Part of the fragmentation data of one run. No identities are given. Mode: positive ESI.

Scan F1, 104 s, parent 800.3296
280.096; 1000
540.210; 235
540.711; 156
345.075; 130
410.152; 96
281.099; 64
541.207; 61
363.084; 57
283.102; 45
261.121; 32

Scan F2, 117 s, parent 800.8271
280.096; 1000
540.211; 230
540.712; 140
410.153; 91
281.098; 71
283.103; 59
541.214; 57
410.655; 34

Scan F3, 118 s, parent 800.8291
280.096; 1000
540.211; 209
540.713; 112
410.153; 79
281.099; 59
283.104; 45
410.656; 45
541.214; 44

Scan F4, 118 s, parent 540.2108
283.104; 1000
280.095; 326
284.108; 64
261.121; 56
410.153; 53
299.069; 49
345.075; 36

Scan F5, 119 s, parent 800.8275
280.096; 1000
540.212; 227
540.714; 139
410.154; 84
541.216; 69
281.098; 65
283.105; 59
410.657; 47

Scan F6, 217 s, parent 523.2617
313.125; 1000
233.125; 202
314.129; 164
331.138; 71
291.146; 46
245.129; 38

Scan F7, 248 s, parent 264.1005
264.103; 1000
91.054; 146
120.081; 139
160.053; 128
199.064; 109
70.066; 98
142.041; 87
154.074; 77
138.055; 74
190.058; 69

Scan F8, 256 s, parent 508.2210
267.110; 1000
264.101; 406
268.113; 32
386.160; 31

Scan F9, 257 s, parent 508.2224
267.110; 1000
264.101; 364
268.112; 39
265.103; 35
386.161; 35
245.127; 31

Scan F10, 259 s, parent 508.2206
267.109; 1000
264.101; 429
386.162; 41
268.113; 40

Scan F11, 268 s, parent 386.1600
264.101; 1000
283.075; 193
245.128; 102
301.086; 97
265.103; 65
319.097; 65
70.064; 47
169.055; 46

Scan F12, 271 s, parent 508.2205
267.110; 1000
264.101; 338
268.113; 35

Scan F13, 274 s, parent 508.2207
267.110; 1000
264.101; 358
386.162; 36
268.114; 33

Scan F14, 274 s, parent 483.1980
239.079; 1000
267.111; 194
240.082; 110
237.996; 60

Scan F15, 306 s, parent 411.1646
411.167; 1000
225.077; 673
181.086; 101
383.172; 78
226.079; 78
381.122; 66
353.123; 62
367.142; 56
237.996; 52
162.066; 49
395.135; 44
215.091; 44

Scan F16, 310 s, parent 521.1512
291.145; 1000
521.152; 741
231.014; 415
123.066; 156
167.016; 106
292.148; 105
215.992; 82
232.017; 74
168.023; 48
169.031; 48
213.000; 45
184.017; 45

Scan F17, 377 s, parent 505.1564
291.144; 1000
505.156; 275
215.019; 195
123.066; 151
292.147; 138
167.015; 117
171.046; 83
503.142; 67
261.097; 66
181.031; 54
275.114; 53
230.116; 49
139.020; 47
181.085; 44
123.044; 43
245.104; 39
168.021; 30

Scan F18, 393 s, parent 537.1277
291.145; 1000
537.130; 588
198.987; 574
170.992; 196
292.149; 167
123.066; 163
199.991; 82
261.099; 72
183.047; 67
245.029; 57
200.982; 46

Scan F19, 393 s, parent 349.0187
331.009; 1000
315.985; 382
349.019; 348
305.074; 328
332.012; 178
316.990; 72
333.007; 50

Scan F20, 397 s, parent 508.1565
291.144; 1000
292.147; 778
293.150; 128
123.066; 117
506.154; 89
217.016; 71
215.019; 68
181.031; 67
216.022; 63
261.098; 44
182.034; 42
230.115; 35
276.117; 31
245.102; 30

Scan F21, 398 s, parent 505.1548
291.144; 1000
503.141; 193
292.147; 138
317.052; 119
215.019; 109
505.151; 106
123.066; 83
181.031; 72
181.085; 66
261.097; 46
428.150; 40
427.142; 38
318.055; 36
230.115; 34
275.113; 34

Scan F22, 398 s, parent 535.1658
291.145; 1000
245.030; 447
183.047; 355
292.147; 160
535.168; 136
123.066; 87
246.032; 54
211.041; 48
230.005; 46
184.050; 35

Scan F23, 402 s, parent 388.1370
291.144; 1000
123.066; 310
388.137; 293
261.098; 188
275.114; 173
292.148; 165
245.103; 137
230.116; 135
304.097; 54
181.085; 49
258.109; 46
262.100; 44
257.103; 44
259.118; 37
276.118; 36
124.068; 33

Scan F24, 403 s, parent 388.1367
291.144; 1000
123.066; 318
388.138; 305
261.098; 182
275.114; 178
292.148; 157
230.116; 148
245.103; 98
304.099; 57
181.085; 54
247.118; 44
257.103; 43
290.137; 42
276.119; 41
259.118; 39
258.111; 36

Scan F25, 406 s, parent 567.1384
291.145; 1000
277.002; 588
243.968; 421
567.140; 401
292.148; 140
258.991; 88
278.005; 73
123.066; 68
244.972; 61
261.978; 54
278.998; 51
245.964; 40
213.003; 34

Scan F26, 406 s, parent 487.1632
169.031; 1000
487.165; 774
197.026; 208
109.010; 144
181.085; 115
170.034; 65
275.113; 49
110.989; 47
123.066; 39
206.092; 34
108.056; 32

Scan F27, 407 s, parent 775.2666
485.131; 1000
775.269; 421
486.134; 289
487.130; 102
317.051; 84
470.107; 50
181.085; 48

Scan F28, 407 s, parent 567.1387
291.145; 1000
277.002; 656
243.968; 415
567.140; 409
292.148; 136
258.991; 83
278.004; 79
244.972; 68
261.978; 59
278.998; 51
123.066; 44
245.964; 35

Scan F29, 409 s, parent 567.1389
291.145; 1000
277.002; 639
243.968; 412
567.140; 391
292.148; 148
258.991; 82
278.005; 76
278.998; 67
244.972; 65
261.979; 54
123.066; 47
245.965; 37
213.003; 30

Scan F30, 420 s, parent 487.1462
487.147; 1000
457.100; 453
472.122; 184
393.138; 169
458.104; 116
471.117; 108
411.094; 66
429.108; 64
426.115; 47
443.121; 43
394.143; 40
453.106; 39
409.134; 39

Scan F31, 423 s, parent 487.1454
487.147; 1000
457.100; 429
472.122; 153
471.115; 147
393.138; 144
458.103; 109
429.106; 58
411.094; 56
453.105; 43
473.123; 43
426.120; 43
459.100; 34
441.104; 32
394.141; 31
443.118; 28
409.132; 26
454.112; 23
442.077; 23

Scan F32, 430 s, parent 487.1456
487.148; 1000
457.102; 453
472.124; 178
393.140; 157
471.118; 145
458.105; 110
411.096; 60
429.107; 56
453.107; 55
473.126; 46
426.119; 45
394.142; 35
459.101; 32
443.121; 30
442.078; 28
441.106; 27
425.112; 23
454.111; 22

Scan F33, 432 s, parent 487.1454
487.148; 1000
457.101; 461
472.123; 174
393.139; 174
471.117; 147
458.104; 114
429.106; 57
411.095; 55
453.106; 52
426.119; 52
473.126; 46
459.100; 36
394.141; 35
443.123; 31
441.107; 30
409.134; 25
442.078; 24
454.112; 23

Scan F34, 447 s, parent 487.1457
487.146; 1000
457.101; 286
471.116; 120
393.140; 110
411.094; 81
439.141; 65
472.121; 63
458.103; 60
429.104; 51
426.117; 31

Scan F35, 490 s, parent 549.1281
549.128; 1000
230.996; 221
501.072; 133
531.118; 93
547.115; 80
469.099; 67
203.001; 51
473.076; 49
487.106; 47
441.103; 47
359.134; 41
502.072; 39
532.122; 33
455.134; 33
427.144; 32
470.096; 31
413.129; 29
231.998; 29

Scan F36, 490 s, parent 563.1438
563.144; 1000
181.085; 856
363.039; 731
232.096; 145
300.028; 135
364.042; 115
531.118; 87
365.035; 80
182.089; 80
332.993; 43
533.110; 34
315.040; 30
532.120; 28
302.024; 27
201.077; 26
517.100; 26

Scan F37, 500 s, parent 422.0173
422.018; 1000
330.026; 210
324.032; 204
329.015; 112
376.018; 110
341.988; 91
300.014; 90
328.011; 89
298.051; 67
296.038; 63
301.019; 58
343.987; 47
404.007; 46

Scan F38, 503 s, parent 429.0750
169.075; 1000
261.007; 546
199.024; 408
211.996; 295
227.019; 279
429.076; 244
245.983; 170
170.079; 110
213.001; 70
263.003; 50
171.029; 44

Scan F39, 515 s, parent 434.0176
434.019; 1000
388.013; 507
375.006; 203
372.991; 99
418.995; 94
389.018; 94
400.985; 72
416.005; 44
342.028; 43
390.011; 40

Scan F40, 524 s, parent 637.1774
181.086; 1000
637.179; 935
437.074; 501
232.097; 222
374.062; 194
182.089; 115
438.079; 113
605.153; 75
347.040; 49
422.050; 41

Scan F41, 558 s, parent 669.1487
669.153; 1000
181.086; 360
641.158; 184
483.063; 166
232.097; 69
642.160; 61
420.053; 61
611.110; 44
182.091; 43
484.065; 38
651.143; 37
485.061; 26
643.155; 25
626.136; 25
579.139; 20
593.155; 18
625.126; 17
412.122; 14

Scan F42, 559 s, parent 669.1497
669.152; 1000
181.086; 567
483.063; 252
641.158; 228
232.097; 132
420.053; 93
642.162; 86
484.064; 59
611.112; 51
182.089; 50
626.134; 41
643.157; 39
485.060; 38
651.143; 36
547.167; 36
473.077; 28
579.140; 27
421.055; 26

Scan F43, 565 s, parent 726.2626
229.154; 1000
323.051; 291
70.065; 130
230.158; 117
324.053; 55
726.267; 46
398.243; 42
351.046; 38

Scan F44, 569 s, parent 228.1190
216.612; 1000
207.606; 507
217.113; 230
208.108; 137
140.038; 103
201.589; 89
208.599; 83
225.618; 76

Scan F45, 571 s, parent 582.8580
395.233; 1000
582.858; 621
395.735; 534
404.239; 424
404.741; 208
396.235; 137
376.261; 51
405.238; 41

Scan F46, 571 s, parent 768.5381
398.241; 1000
376.259; 503
393.286; 194
377.262; 119
395.233; 82
582.858; 72
394.290; 50
583.361; 33
404.238; 33

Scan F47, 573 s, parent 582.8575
395.233; 1000
582.860; 542
395.735; 513
404.239; 430
404.741; 210
396.236; 129
405.242; 54
376.260; 37
396.736; 32

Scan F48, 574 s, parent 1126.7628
376.259; 1000
377.262; 209
751.510; 203
752.513; 90

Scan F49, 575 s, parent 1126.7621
376.259; 1000
751.511; 239
377.263; 215
752.514; 102

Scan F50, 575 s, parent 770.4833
398.241; 1000
376.259; 235
399.244; 157
393.285; 114
395.233; 90
377.262; 63
582.858; 57
583.360; 41
395.734; 40
394.287; 37
404.238; 36

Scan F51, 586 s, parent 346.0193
346.020; 1000
330.996; 770
331.999; 144
315.973; 91
333.003; 87
299.024; 26

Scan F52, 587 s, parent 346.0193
346.020; 1000
330.996; 792
332.000; 149
315.973; 88
332.995; 63

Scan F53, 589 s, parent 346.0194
346.019; 1000
330.996; 805
331.999; 142
315.972; 83
332.993; 60
299.024; 26

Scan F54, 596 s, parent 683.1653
181.085; 1000
683.165; 898
483.060; 440
232.096; 194
420.049; 169
182.088; 103
484.063; 91
651.138; 88
485.059; 51
421.053; 40
652.140; 39
468.036; 35
233.099; 32

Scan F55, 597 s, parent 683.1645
181.085; 1000
683.165; 817
483.060; 375
232.096; 221
420.050; 159
484.062; 100
182.088; 95
651.138; 80
485.058; 48
421.052; 35
468.038; 31

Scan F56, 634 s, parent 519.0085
261.008; 1000
199.024; 268
227.020; 201
409.978; 130
211.997; 122
471.004; 112
262.010; 106
245.984; 100
263.004; 86
213.004; 60
214.011; 48

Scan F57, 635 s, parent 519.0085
261.007; 1000
199.024; 267
227.019; 189
211.996; 123
471.008; 111
262.010; 102
263.004; 86
245.984; 86
409.978; 79
213.003; 41
331.012; 39
452.996; 35
228.022; 34
171.030; 32
200.028; 32
425.000; 31

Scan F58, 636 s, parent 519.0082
261.007; 1000
199.024; 259
227.020; 204
211.996; 120
262.010; 115
409.977; 101
471.007; 98
245.985; 77
263.002; 76
425.000; 50
378.003; 37
452.995; 36
213.001; 30

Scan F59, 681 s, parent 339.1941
210.115; 1000
228.127; 955
120.080; 932
155.142; 872
314.177; 822
95.085; 677
166.085; 502
188.068; 480
236.132; 441
339.193; 432

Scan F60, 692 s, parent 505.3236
505.323; 1000
195.003; 51
313.274; 50

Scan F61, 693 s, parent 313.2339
313.233; 1000
313.271; 138

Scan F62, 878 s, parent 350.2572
350.258; 1000
131.001; 548
295.195; 299
313.206; 206
112.028; 173
331.215; 126
223.048; 106
149.012; 91
296.197; 78

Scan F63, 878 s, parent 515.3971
350.259; 1000
231.143; 447
350.759; 445
515.397; 400
112.028; 297
223.049; 250
295.194; 219
387.243; 192
131.001; 149
313.206; 124
351.260; 96
331.217; 77
240.149; 67
313.274; 60
85.101; 52
95.086; 50
109.100; 48
388.245; 41

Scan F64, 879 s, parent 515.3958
350.258; 1000
350.760; 481
231.144; 480
515.396; 378
112.028; 308
223.049; 255
295.195; 215
387.243; 195
131.001; 177
313.205; 129
351.261; 127
85.101; 65
331.217; 63
95.085; 50
240.148; 46
313.273; 41
296.200; 38
71.085; 36

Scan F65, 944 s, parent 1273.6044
637.306; 1000
1273.605; 375
638.309; 337
581.243; 141
639.312; 63
582.247; 39

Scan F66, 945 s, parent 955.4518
637.305; 1000
638.309; 373
581.243; 318
582.247; 92
639.311; 73

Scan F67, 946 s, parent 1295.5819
659.287; 1000
1295.588; 487
660.291; 334
977.938; 149
977.435; 145
1293.080; 116
1293.587; 108
978.439; 95
637.308; 86
661.294; 65
1292.578; 60
974.950; 42
638.307; 34

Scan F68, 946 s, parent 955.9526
637.305; 1000
638.308; 366
581.244; 237
582.246; 98
639.309; 54

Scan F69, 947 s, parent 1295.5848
659.288; 1000
1295.587; 519
660.292; 354
977.938; 218
977.435; 202
978.439; 125
661.297; 71
637.307; 49
978.943; 46
659.789; 45

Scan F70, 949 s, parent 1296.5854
659.287; 1000
1296.589; 550
660.290; 304
977.938; 164
977.435; 128
978.438; 87
661.291; 87
978.942; 37

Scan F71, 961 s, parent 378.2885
378.288; 1000
112.028; 981
131.001; 463
223.048; 274
323.226; 268
245.159; 190
341.237; 164
95.086; 83

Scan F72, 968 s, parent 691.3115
691.312; 1000
549.485; 118
550.487; 62

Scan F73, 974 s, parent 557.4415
378.289; 1000
557.443; 769
245.158; 751
378.791; 399
112.028; 310
223.049; 232
323.226; 221
415.272; 215
341.236; 158
379.292; 144
131.000; 131
254.162; 96
85.100; 81
359.246; 64
341.305; 62
324.228; 53
95.085; 45
97.101; 45

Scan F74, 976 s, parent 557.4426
378.288; 1000
557.442; 694
245.158; 646
378.790; 392
112.027; 266
223.049; 236
323.225; 206
415.273; 187
341.237; 125
379.291; 95
131.002; 91
341.304; 75
359.245; 62
254.164; 61
246.161; 56
95.085; 56
416.279; 55
85.101; 54

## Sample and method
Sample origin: Burkholderia
Instrument: impact
Sample: strain: Burkholderia cenocepacia C5424; extract: ethyl acetate; medium: LB; time: 24 h
Dataset: Burkholderia trimethoprim LB
